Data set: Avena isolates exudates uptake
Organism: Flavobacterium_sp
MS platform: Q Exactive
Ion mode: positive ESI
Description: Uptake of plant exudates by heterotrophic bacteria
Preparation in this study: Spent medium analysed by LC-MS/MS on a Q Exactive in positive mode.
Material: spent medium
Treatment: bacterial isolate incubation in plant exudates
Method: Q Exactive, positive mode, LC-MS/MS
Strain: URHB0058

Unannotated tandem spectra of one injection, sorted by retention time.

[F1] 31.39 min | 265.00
| m/z | rel. int. |
|---|---|
| 83.0796 | 3 |
| 153.1442 | 4 |
| 222.9344 | 4 |
| 223.9774 | 34 |
| 241.9881 | 100 |
| 242.0124 | 5 |
| 256.0036 | 27 |
| 265.0038 | 81 |

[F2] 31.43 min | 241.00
| m/z | rel. int. |
|---|---|
| 57.9503 | 4 |
| 77.9271 | 4 |
| 187.1692 | 5 |
| 191.9592 | 5 |
| 204.8043 | 5 |
| 213.9926 | 30 |
| 223.9773 | 9 |
| 232.0033 | 20 |
| 241.0035 | 100 |

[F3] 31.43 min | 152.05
| m/z | rel. int. |
|---|---|
| 58.0662 | 26 |
| 59.0739 | 31 |
| 79.9793 | 2 |
| 152.0477 | 100 |

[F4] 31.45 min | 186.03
| m/z | rel. int. |
|---|---|
| 83.0868 | 11 |
| 88.0225 | 81 |
| 88.0639 | 6 |
| 128.0088 | 5 |
| 158.8492 | 5 |
| 163.0186 | 100 |
| 181.0294 | 52 |

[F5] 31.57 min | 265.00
| m/z | rel. int. |
|---|---|
| 73.0184 | 4 |
| 222.2732 | 5 |
| 223.9776 | 42 |
| 241.9881 | 100 |
| 256.0038 | 29 |

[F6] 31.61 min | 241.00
| m/z | rel. int. |
|---|---|
| 91.9610 | 24 |
| 151.0847 | 23 |
| 164.1263 | 26 |
| 213.9934 | 100 |
| 232.0031 | 52 |

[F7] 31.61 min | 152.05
| m/z | rel. int. |
|---|---|
| 55.4811 | 2 |
| 58.0662 | 31 |
| 59.0740 | 27 |
| 63.3723 | 2 |
| 65.7930 | 2 |
| 67.5492 | 2 |
| 86.5648 | 2 |
| 87.4721 | 2 |
| 142.7350 | 2 |
| 152.0477 | 100 |

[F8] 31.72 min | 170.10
| m/z | rel. int. |
|---|---|
| 72.0453 | 49 |
| 83.0863 | 8 |
| 86.9041 | 5 |
| 89.0717 | 93 |
| 170.0969 | 100 |

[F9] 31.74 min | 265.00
| m/z | rel. int. |
|---|---|
| 54.9013 | 4 |
| 61.0159 | 4 |
| 223.9771 | 40 |
| 241.9884 | 100 |
| 256.0033 | 19 |
| 265.0039 | 75 |

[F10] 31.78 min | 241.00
| m/z | rel. int. |
|---|---|
| 55.0053 | 6 |
| 62.9625 | 6 |
| 108.8649 | 7 |
| 124.1376 | 7 |
| 188.1292 | 8 |
| 213.9931 | 27 |
| 226.0233 | 8 |
| 232.0039 | 14 |
| 241.0037 | 100 |

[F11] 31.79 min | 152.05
| m/z | rel. int. |
|---|---|
| 51.0773 | 2 |
| 58.0661 | 20 |
| 59.0740 | 31 |
| 90.0061 | 2 |
| 152.0475 | 100 |

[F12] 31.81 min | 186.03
| m/z | rel. int. |
|---|---|
| 77.9932 | 4 |
| 83.0864 | 11 |
| 88.0223 | 84 |
| 105.0482 | 5 |
| 128.9539 | 5 |
| 155.9044 | 5 |
| 163.0184 | 100 |
| 181.0296 | 50 |
